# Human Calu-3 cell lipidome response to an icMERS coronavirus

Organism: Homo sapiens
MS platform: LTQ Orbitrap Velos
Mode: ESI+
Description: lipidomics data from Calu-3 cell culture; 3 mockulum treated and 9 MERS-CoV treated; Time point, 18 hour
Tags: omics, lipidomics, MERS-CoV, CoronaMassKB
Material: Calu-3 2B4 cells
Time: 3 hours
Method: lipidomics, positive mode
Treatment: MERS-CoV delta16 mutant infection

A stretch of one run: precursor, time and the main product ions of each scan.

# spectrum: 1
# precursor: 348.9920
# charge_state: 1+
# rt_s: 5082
Peak,m/z,Height %
1,151.059,7
2,187.079,8
3,195.125,8
4,209.168,6
5,211.082,9
6,219.205,7
7,233.151,9
8,261.246,9
9,289.137,26
10,291.191,20
11,305.276,12
12,331.332,100
13,332.194,14
14,340.185,6
$$$$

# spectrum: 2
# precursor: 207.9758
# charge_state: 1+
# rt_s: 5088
Peak,m/z,Height %
1,91.884,1
2,95.984,1
3,148.112,2
4,151.122,2
5,164.970,1
6,166.036,1
7,166.086,2
8,190.124,2
9,190.160,1
10,207.976,100
$$$$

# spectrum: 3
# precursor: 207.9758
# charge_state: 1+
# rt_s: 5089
Peak,m/z,Height %
1,66.992,13
2,116.119,50
3,128.079,12
4,149.090,20
5,150.168,22
6,152.164,27
7,162.178,22
8,164.090,13
9,165.028,36
10,166.062,63
11,167.056,57
12,181.130,13
13,190.072,100
14,191.097,93
$$$$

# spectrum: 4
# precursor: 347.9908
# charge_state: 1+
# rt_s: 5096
Peak,m/z,Height %
1,167.135,25
2,179.196,22
3,223.230,20
4,246.124,22
5,251.224,41
6,277.257,23
7,288.290,64
8,289.989,100
9,292.068,39
10,303.301,30
11,307.135,24
12,313.227,80
13,329.357,66
14,331.362,43
$$$$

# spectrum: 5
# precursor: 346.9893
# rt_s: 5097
Peak,m/z,Height %
1,161.049,16
2,186.903,17
3,209.141,18
4,235.276,16
5,259.266,34
6,265.127,33
7,277.286,17
8,286.285,32
9,287.313,47
10,289.145,39
11,301.302,33
12,329.272,100
13,330.220,21
14,345.215,36
$$$$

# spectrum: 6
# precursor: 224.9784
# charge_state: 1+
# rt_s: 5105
Peak,m/z,Height %
1,123.047,4
2,137.028,4
3,141.054,5
4,151.019,11
5,165.072,9
6,167.071,8
7,168.131,8
8,179.116,12
9,182.048,8
10,183.035,9
11,183.965,7
12,197.033,10
13,207.150,100
14,208.112,11
$$$$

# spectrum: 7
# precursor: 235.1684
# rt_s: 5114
Peak,m/z,Height %
1,108.926,1
2,114.952,5
3,116.968,1
4,128.968,1
5,132.963,8
6,156.999,9
7,179.106,12
8,193.020,23
9,235.169,100
$$$$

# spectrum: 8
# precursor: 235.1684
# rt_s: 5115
Peak,m/z,Height %
1,123.064,7
2,132.913,4
3,175.039,7
4,176.870,6
5,179.064,13
6,192.931,100
7,194.035,8
8,217.072,53
9,218.110,9
$$$$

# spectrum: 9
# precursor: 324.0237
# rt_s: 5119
Peak,m/z,Height %
1,222.976,18
2,264.003,46
3,264.986,100
4,265.989,6
$$$$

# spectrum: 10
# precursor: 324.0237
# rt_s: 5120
Peak,m/z,Height %
1,180.029,9
2,234.132,6
3,237.248,7
4,238.979,6
5,264.000,70
6,264.969,100
7,266.083,39
8,267.061,8
9,278.286,6
10,282.193,9
11,289.323,7
12,305.355,13
13,306.325,58
14,307.258,29
$$$$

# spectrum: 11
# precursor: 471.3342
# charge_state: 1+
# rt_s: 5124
Peak,m/z,Height %
1,287.126,22
2,330.268,31
3,383.302,43
4,386.177,26
5,387.250,30
6,389.091,48
7,411.268,69
8,412.322,40
9,413.395,54
10,429.108,27
11,437.430,25
12,443.690,21
13,453.403,100
14,454.416,81
$$$$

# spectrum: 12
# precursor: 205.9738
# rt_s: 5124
Peak,m/z,Height %
1,95.081,2
2,141.889,2
3,162.038,2
4,205.974,100
$$$$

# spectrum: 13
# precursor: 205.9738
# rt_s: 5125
Peak,m/z,Height %
1,78.994,8
2,85.051,17
3,107.086,7
4,121.119,15
5,129.972,8
6,136.033,17
7,140.072,10
8,145.188,20
9,147.957,28
10,163.151,8
11,164.020,30
12,177.184,39
13,188.178,100
14,194.060,23
$$$$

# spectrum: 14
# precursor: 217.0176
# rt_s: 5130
Peak,m/z,Height %
1,111.153,6
2,114.107,7
3,118.040,8
4,129.037,6
5,147.166,8
6,155.166,71
7,157.029,75
8,158.001,9
9,158.895,7
10,173.086,79
11,175.108,14
12,189.078,7
13,199.083,100
14,200.180,13
$$$$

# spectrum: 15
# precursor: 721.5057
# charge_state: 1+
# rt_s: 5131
Peak,m/z,Height %
1,184.022,30
2,469.395,13
3,537.422,12
4,636.242,25
5,661.335,48
6,663.426,43
7,677.483,16
8,685.537,12
9,692.401,15
10,702.777,13
11,703.708,100
12,704.771,19
13,705.499,11
14,712.750,12
$$$$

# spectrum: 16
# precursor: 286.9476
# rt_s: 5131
Peak,m/z,Height %
1,104.992,100
2,160.976,7
3,177.067,45
4,205.044,4
$$$$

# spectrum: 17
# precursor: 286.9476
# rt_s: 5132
Peak,m/z,Height %
1,104.899,100
2,161.136,11
3,177.122,21
4,200.083,7
5,205.049,24
6,213.138,12
7,222.996,9
8,226.973,21
9,227.901,9
10,228.928,25
11,241.199,8
12,245.031,14
13,269.178,40
14,270.201,25
$$$$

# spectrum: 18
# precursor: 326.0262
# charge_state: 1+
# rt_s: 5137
Peak,m/z,Height %
1,266.006,100
2,267.021,48
3,308.279,31
4,309.293,11
$$$$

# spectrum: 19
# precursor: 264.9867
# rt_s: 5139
Peak,m/z,Height %
1,221.992,6
2,222.977,100
3,223.978,78
4,224.979,23
5,247.242,6
6,264.987,81
$$$$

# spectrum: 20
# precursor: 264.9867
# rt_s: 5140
Peak,m/z,Height %
1,95.038,75
2,109.069,56
3,121.087,46
4,123.131,47
5,125.128,54
6,135.087,74
7,137.076,83
8,151.187,59
9,165.184,53
10,177.203,100
11,180.830,82
12,191.095,57
13,205.141,58
14,207.146,58
$$$$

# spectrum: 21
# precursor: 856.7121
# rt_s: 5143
Peak,m/z,Height %
1,184.010,100
2,572.527,5
3,573.548,5
4,599.554,10
5,771.603,11
6,774.522,7
7,795.741,8
8,796.747,6
9,797.667,41
10,798.825,15
11,812.563,8
12,814.650,7
13,838.733,25
14,839.441,11
$$$$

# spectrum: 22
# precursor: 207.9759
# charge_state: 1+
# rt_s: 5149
Peak,m/z,Height %
1,98.096,2
2,100.934,1
3,151.124,1
4,165.987,1
5,166.085,2
6,190.124,1
7,191.159,1
8,199.060,1
9,207.976,100
$$$$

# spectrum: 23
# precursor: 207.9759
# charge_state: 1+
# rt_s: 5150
Peak,m/z,Height %
1,113.055,9
2,116.035,40
3,136.098,14
4,144.079,11
5,148.022,12
6,162.089,9
7,164.152,14
8,166.153,50
9,166.911,32
10,180.213,100
11,188.181,14
12,190.245,38
13,191.112,23
14,192.025,12
$$$$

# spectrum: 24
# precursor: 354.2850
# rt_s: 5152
Peak,m/z,Height %
1,103.014,100
2,175.033,51
3,267.164,4
4,280.123,5
5,294.273,5
6,295.136,7
7,296.231,6
8,336.355,26
9,337.258,24
$$$$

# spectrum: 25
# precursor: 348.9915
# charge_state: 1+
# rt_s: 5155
Peak,m/z,Height %
1,236.854,7
2,261.269,11
3,267.114,22
4,273.156,22
5,289.186,32
6,290.362,10
7,291.103,14
8,292.190,7
9,303.367,23
10,305.292,12
11,307.367,7
12,331.388,100
13,332.388,31
14,340.267,11
$$$$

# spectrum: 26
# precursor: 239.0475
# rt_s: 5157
Peak,m/z,Height %
1,116.968,21
2,117.971,9
3,138.000,55
4,138.984,4
5,156.011,5
6,162.000,29
7,179.027,100
8,180.010,5
9,180.995,39
10,182.153,10
11,195.035,6
12,196.039,28
13,197.040,66
14,221.202,4
$$$$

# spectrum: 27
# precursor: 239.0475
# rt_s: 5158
Peak,m/z,Height %
1,133.074,11
2,179.006,100
3,180.007,6
4,182.154,6
5,195.020,5
6,196.065,13
7,197.016,50
8,221.164,48
9,222.250,7
$$$$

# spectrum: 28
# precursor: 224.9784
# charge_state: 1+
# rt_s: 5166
Peak,m/z,Height %
1,97.111,7
2,125.131,7
3,151.080,9
4,165.060,17
5,167.141,10
6,168.138,11
7,179.152,23
8,180.091,6
9,182.173,14
10,183.151,17
11,184.056,7
12,189.038,7
13,207.063,100
14,208.111,11
$$$$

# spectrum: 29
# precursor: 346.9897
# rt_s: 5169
Peak,m/z,Height %
1,137.180,13
2,175.031,12
3,187.050,15
4,265.121,12
5,285.258,11
6,287.090,30
7,289.172,14
8,291.301,14
9,301.299,13
10,303.222,16
11,304.998,17
12,311.235,16
13,319.387,11
14,329.234,100
$$$$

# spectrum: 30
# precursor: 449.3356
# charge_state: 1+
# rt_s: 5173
Peak,m/z,Height %
1,141.152,30
2,142.123,36
3,143.167,14
4,179.019,14
5,289.228,18
6,290.192,45
7,291.201,55
8,364.113,14
9,365.025,14
10,367.134,13
11,389.211,47
12,391.136,30
13,431.380,100
14,432.375,38
$$$$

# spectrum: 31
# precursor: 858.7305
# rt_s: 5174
Peak,m/z,Height %
1,184.023,100
2,602.719,7
3,773.483,13
4,798.719,8
5,799.799,12
6,801.593,7
7,815.704,6
8,822.939,5
9,823.863,4
10,840.799,21
11,841.912,5
$$$$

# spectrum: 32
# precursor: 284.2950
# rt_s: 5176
Peak,m/z,Height %
1,197.065,5
2,203.121,6
3,211.186,5
4,223.269,4
5,224.119,7
6,225.152,10
7,227.158,5
8,242.116,8
9,249.280,32
10,266.238,30
11,267.292,100
12,268.305,5
$$$$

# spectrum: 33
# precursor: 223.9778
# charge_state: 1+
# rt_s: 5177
Peak,m/z,Height %
1,110.090,24
2,116.056,15
3,124.166,24
4,138.099,20
5,148.011,44
6,149.162,14
7,163.955,55
8,165.056,12
9,178.203,29
10,179.165,22
11,182.052,57
12,206.166,100
13,207.133,50
14,208.119,12
$$$$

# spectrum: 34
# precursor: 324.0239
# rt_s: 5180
Peak,m/z,Height %
1,177.051,8
2,180.048,13
3,181.056,8
4,263.985,100
5,264.974,98
6,266.044,20
7,267.148,7
8,281.192,7
9,282.191,14
10,283.040,7
11,296.209,7
12,305.216,12
13,306.287,45
14,307.176,31
$$$$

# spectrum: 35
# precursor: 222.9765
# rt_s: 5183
Peak,m/z,Height %
1,110.981,9
2,113.058,6
3,163.063,17
4,164.938,19
5,177.178,18
6,179.221,14
7,181.214,26
8,182.041,27
9,187.197,19
10,192.891,10
11,195.133,8
12,205.136,100
13,206.094,19
14,207.082,21
$$$$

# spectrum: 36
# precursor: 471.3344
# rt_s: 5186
Peak,m/z,Height %
1,270.262,22
2,271.259,34
3,286.915,20
4,369.258,32
5,383.261,31
6,387.155,23
7,389.075,38
8,397.281,51
9,411.180,59
10,412.363,24
11,413.223,44
12,414.246,26
13,453.263,100
14,454.322,36
$$$$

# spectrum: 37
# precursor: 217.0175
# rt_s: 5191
Peak,m/z,Height %
1,59.040,12
2,98.999,5
3,107.013,6
4,114.979,13
5,129.042,13
6,155.079,58
7,157.059,67
8,158.013,8
9,158.921,8
10,161.113,5
11,173.068,100
12,175.007,10
13,181.025,6
14,199.082,91
$$$$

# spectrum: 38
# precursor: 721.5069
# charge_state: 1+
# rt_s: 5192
Peak,m/z,Height %
1,597.572,39
2,616.102,31
3,645.829,32
4,657.629,36
5,661.327,100
6,662.499,43
7,664.942,30
8,674.469,28
9,679.465,35
10,685.667,38
11,703.004,39
12,703.740,92
13,704.628,58
14,707.798,41
$$$$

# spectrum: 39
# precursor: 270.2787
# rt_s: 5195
Peak,m/z,Height %
1,138.133,2
2,185.010,3
3,187.051,2
4,187.969,5
5,189.153,3
6,210.188,5
7,211.141,4
8,213.100,2
9,224.252,2
10,235.239,2
11,243.219,3
12,252.187,18
13,253.186,17
14,270.277,100
$$$$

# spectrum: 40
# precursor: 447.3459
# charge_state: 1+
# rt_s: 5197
Peak,m/z,Height %
1,85.033,19
2,99.027,15
3,141.015,74
4,148.940,5
5,289.057,100
6,307.142,33
7,429.327,4
$$$$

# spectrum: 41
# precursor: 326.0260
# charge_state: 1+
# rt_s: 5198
Peak,m/z,Height %
1,241.080,7
2,251.105,5
3,265.954,100
4,266.994,51
5,290.305,6
6,307.326,5
7,308.219,33
8,309.243,11
$$$$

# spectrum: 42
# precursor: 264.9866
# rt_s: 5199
Peak,m/z,Height %
1,221.993,6
2,222.977,100
3,223.978,80
4,224.979,26
5,247.242,7
6,264.987,84
$$$$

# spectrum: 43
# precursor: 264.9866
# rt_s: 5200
Peak,m/z,Height %
1,97.103,5
2,135.132,7
3,137.116,5
4,149.058,8
5,151.108,8
6,163.132,6
7,165.173,7
8,177.150,4
9,181.008,5
10,205.032,7
11,219.195,6
12,223.149,5
13,247.212,100
14,248.115,7
$$$$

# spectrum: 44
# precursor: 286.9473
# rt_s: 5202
Peak,m/z,Height %
1,104.992,100
2,177.067,32
$$$$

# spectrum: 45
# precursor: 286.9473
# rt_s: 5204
Peak,m/z,Height %
1,104.991,100
2,155.025,7
3,177.010,25
4,204.951,13
5,223.077,8
6,227.160,16
7,228.856,20
8,241.231,7
9,244.048,7
10,245.156,8
11,251.227,13
12,268.236,16
13,269.221,62
14,270.190,14
$$$$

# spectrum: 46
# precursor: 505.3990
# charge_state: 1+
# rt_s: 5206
Peak,m/z,Height %
1,386.968,9
2,420.166,9
3,420.912,11
4,423.065,19
5,429.391,11
6,443.706,13
7,445.379,25
8,446.303,16
9,447.372,21
10,449.328,10
11,461.358,12
12,487.495,100
13,488.511,30
14,497.155,86
$$$$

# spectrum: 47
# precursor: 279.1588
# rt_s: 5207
Peak,m/z,Height %
1,149.001,20
2,166.977,16
3,172.109,6
4,204.233,10
5,205.043,72
6,219.149,13
7,223.222,6
8,235.242,5
9,237.129,6
10,244.213,7
11,261.245,65
12,262.096,10
13,263.258,7
14,279.163,100
$$$$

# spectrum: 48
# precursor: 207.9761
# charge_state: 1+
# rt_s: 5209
Peak,m/z,Height %
1,148.075,1
2,163.123,1
3,164.973,1
4,166.086,3
5,190.159,2
6,193.098,1
7,207.976,100
$$$$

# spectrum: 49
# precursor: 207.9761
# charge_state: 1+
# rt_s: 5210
Peak,m/z,Height %
1,100.909,10
2,113.041,29
3,116.035,75
4,134.058,15
5,148.063,26
6,149.934,10
7,151.077,49
8,154.013,14
9,162.126,9
10,165.079,22
11,166.033,68
12,180.153,55
13,190.088,92
14,191.090,100
$$$$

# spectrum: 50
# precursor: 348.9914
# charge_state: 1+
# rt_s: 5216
Peak,m/z,Height %
1,186.970,9
2,249.311,9
3,266.964,12
4,277.021,11
5,288.006,21
6,289.212,33
7,291.215,14
8,303.189,9
9,306.872,16
10,307.869,11
11,330.382,10
12,331.274,100
13,331.970,11
14,340.741,10
$$$$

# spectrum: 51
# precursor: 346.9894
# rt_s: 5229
Peak,m/z,Height %
1,151.050,15
2,163.056,8
3,165.209,9
4,177.118,8
5,245.253,12
6,249.125,9
7,273.239,12
8,287.073,32
9,289.306,19
10,305.142,14
11,312.190,9
12,324.120,12
13,329.189,100
14,345.301,20
$$$$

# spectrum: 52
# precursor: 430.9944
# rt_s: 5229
Peak,m/z,Height %
1,98.984,100
2,104.992,26
3,208.953,39
4,210.950,13
5,311.295,14
6,320.921,6
7,343.016,8
$$$$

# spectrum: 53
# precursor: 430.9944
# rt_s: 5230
Peak,m/z,Height %
1,104.976,6
2,311.288,22
3,312.366,6
4,318.996,45
5,320.896,100
6,321.918,7
7,343.130,17
8,349.096,34
9,370.996,14
10,373.176,12
11,387.241,7
12,412.347,6
13,413.364,22
14,414.276,6
$$$$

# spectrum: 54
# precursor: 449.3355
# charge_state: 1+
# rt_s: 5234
Peak,m/z,Height %
1,141.147,34
2,142.093,20
3,143.104,14
4,289.188,18
5,290.149,38
6,291.193,39
7,308.150,15
8,309.187,28
9,367.112,13
10,389.209,45
11,390.214,16
12,391.285,22
13,431.358,100
14,432.329,29
$$$$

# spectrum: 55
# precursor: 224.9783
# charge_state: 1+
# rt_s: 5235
Peak,m/z,Height %
1,123.068,6
2,124.160,7
3,151.144,20
4,161.198,6
5,165.076,15
6,168.214,7
7,179.141,15
8,182.114,12
9,183.175,10
10,189.125,11
11,197.189,13
12,207.202,100
13,208.173,19
14,209.110,8
$$$$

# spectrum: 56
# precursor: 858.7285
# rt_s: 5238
Peak,m/z,Height %
1,184.039,100
2,184.995,6
3,771.788,9
4,799.821,4
5,840.847,21
6,841.638,9
$$$$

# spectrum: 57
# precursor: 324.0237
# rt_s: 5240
Peak,m/z,Height %
1,179.063,9
2,180.083,8
3,181.107,7
4,237.114,9
5,250.187,13
6,264.005,95
7,265.037,100
8,266.065,29
9,277.255,8
10,281.104,7
11,282.168,8
12,305.308,15
13,306.195,53
14,307.345,31
$$$$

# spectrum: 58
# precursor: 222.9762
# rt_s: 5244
Peak,m/z,Height %
1,109.030,8
2,125.106,7
3,139.958,6
4,149.028,5
5,163.111,16
6,165.089,7
7,166.091,6
8,177.135,18
9,181.132,16
10,181.939,20
11,187.067,8
12,205.100,100
13,206.128,7
14,207.046,14
$$$$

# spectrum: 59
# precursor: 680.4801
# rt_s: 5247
Peak,m/z,Height %
1,487.231,9
2,595.293,41
3,596.261,24
4,597.638,9
5,598.371,10
6,617.337,11
7,620.518,50
8,621.289,20
9,622.570,21
10,623.330,13
11,624.571,39
12,662.682,100
13,663.617,32
14,671.448,10
$$$$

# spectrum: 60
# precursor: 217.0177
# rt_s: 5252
Peak,m/z,Height %
1,111.150,9
2,129.070,19
3,132.968,8
4,134.947,9
5,155.113,100
6,157.095,52
7,158.091,15
8,159.048,5
9,173.094,93
10,175.075,7
11,181.114,4
12,189.207,14
13,199.092,88
$$$$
